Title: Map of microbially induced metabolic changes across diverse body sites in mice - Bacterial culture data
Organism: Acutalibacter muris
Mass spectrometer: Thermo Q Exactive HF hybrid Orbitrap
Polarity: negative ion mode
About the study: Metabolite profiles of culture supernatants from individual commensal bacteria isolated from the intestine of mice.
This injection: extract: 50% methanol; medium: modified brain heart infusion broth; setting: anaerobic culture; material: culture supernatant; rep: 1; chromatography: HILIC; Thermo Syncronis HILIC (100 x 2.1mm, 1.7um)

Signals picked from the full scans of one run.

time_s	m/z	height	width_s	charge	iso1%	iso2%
513	298.151	1.3e4	3	-	-	-
514	260.087	7.9e4	3	-	-	-
514	112.040	2.7e4	4	-	-	-
514	78.959	2.7e4	4	-	-	-
514	543.687	1.7e4	6	2	59	-
514	371.155	9.2e4	3	-	-	-
514	575.229	8.6e4	3	-	-	-
514	359.228	7.1e4	4	1	15	-
514	253.986	6.0e4	4	-	-	-
514	420.233	4.4e4	4	1	20	-
514	222.049	3.8e4	3	-	-	-
514	688.349	3.6e4	2	-	-	-
514	310.151	3.4e4	2	-	-	-
514	191.986	3.1e4	2	-	-	-
514	155.059	2.8e4	3	-	-	-
514	415.229	2.4e4	5	-	-	-
514	215.066	2.4e4	3	-	-	-
514	209.997	2.2e4	2	-	-	-
514	93.045	2.0e4	6	-	-	-
514	309.004	1.5e4	2	-	-	-
514	381.187	1.5e4	4	-	-	-
514	236.022	1.5e4	3	-	-	-
515	276.137	7.3e4	3	-	-	-
515	203.928	6.4e4	6	1	9	-
515	423.161	4.2e4	3	2	52	-
515	257.065	4.1e4	2	-	-	-
515	373.190	4.0e4	3	-	-	-
515	159.938	2.7e4	6	-	-	-
515	333.140	2.5e4	3	-	-	-
515	200.934	2.4e4	6	-	-	-
515	451.229	1.7e4	4	-	-	-
515	373.219	1.7e4	4	-	-	-
515	698.309	1.7e4	4	1	37	-
515	418.181	1.1e4	3	-	-	-
515	399.234	1.1e4	3	-	-	-
516	114.949	5.3e4	6	-	-	-
516	289.114	1.7e4	3	-	-	-
516	100.914	1.7e4	8	-	-	-
516	174.933	1.7e4	10	-	-	-
516	102.933	1.3e4	3	-	-	-
516	400.229	1.1e4	4	-	-	-
516	261.071	9.5e4	3	-	-	-
516	344.090	6.1e4	3	-	-	-
516	644.306	5.0e4	3	-	-	-
516	374.130	3.4e4	3	-	-	-
516	243.061	1.8e4	3	-	-	-
516	502.250	1.6e4	4	-	-	-
517	315.202	1.1e5	3	-	-	-
517	301.187	9.3e4	4	1	12	-
517	488.198	8.4e4	3	-	-	-
517	386.239	7.1e4	3	1	19	-
517	333.058	6.9e4	3	-	-	-
517	201.033	6.6e4	2	-	-	-
517	372.223	4.8e4	4	1	17	-
517	306.093	4.5e4	5	-	-	-
517	359.192	4.0e4	2	-	-	-
517	308.160	2.7e4	4	-	-	-
517	335.156	2.7e4	4	-	-	-
517	293.028	2.4e4	3	-	-	-
517	168.066	2.3e4	5	-	-	-
517	416.250	2.0e4	4	-	-	-
517	341.218	1.7e4	3	-	-	-
517	84.938	1.3e4	11	-	-	-
517	274.176	1.2e4	3	-	-	-
518	406.218	8.7e4	3	-	-	-
518	373.207	5.7e4	4	-	-	-
518	228.020	4.6e4	3	-	-	-
518	462.182	4.5e4	3	-	-	-
518	317.145	3.9e4	4	-	-	-
518	207.050	3.7e4	6	-	-	-
518	404.140	3.7e4	3	-	-	-
518	389.130	3.3e4	3	-	-	-
518	270.156	2.8e4	3	-	-	-
518	310.151	2.6e4	3	-	-	-
518	500.282	2.2e4	3	-	-	-
518	291.027	2.0e4	3	-	-	-
518	340.161	1.9e4	4	-	-	-
518	301.041	1.9e4	3	-	-	-
518	402.234	1.9e4	3	-	-	-
518	147.066	1.8e4	5	-	-	-
518	84.009	1.4e4	8	-	-	-
518	361.135	1.2e4	3	-	-	-
518	473.271	1.2e4	3	-	-	-
518	488.270	1.1e4	3	-	-	-
518	442.265	1.1e4	3	-	-	-
519	322.043	5.9e4	4	-	-	-
519	224.067	3.1e4	3	-	-	-
519	171.040	2.7e4	3	-	-	-
519	326.145	1.4e4	2	-	-	-
519	677.335	1.0e5	3	1	28	-
519	274.151	4.2e4	3	-	-	-
519	172.946	3.2e4	7	-	-	-
519	313.187	2.0e4	5	-	-	-
519	532.235	1.8e4	4	-	-	-
519	201.051	1.7e4	4	-	-	-
519	173.962	1.2e4	9	-	-	-
519	169.952	1.1e4	30	-	-	-
520	211.083	3.4e4	5	-	-	-
520	283.103	2.4e4	2	-	-	-
520	316.059	2.3e4	3	-	-	-
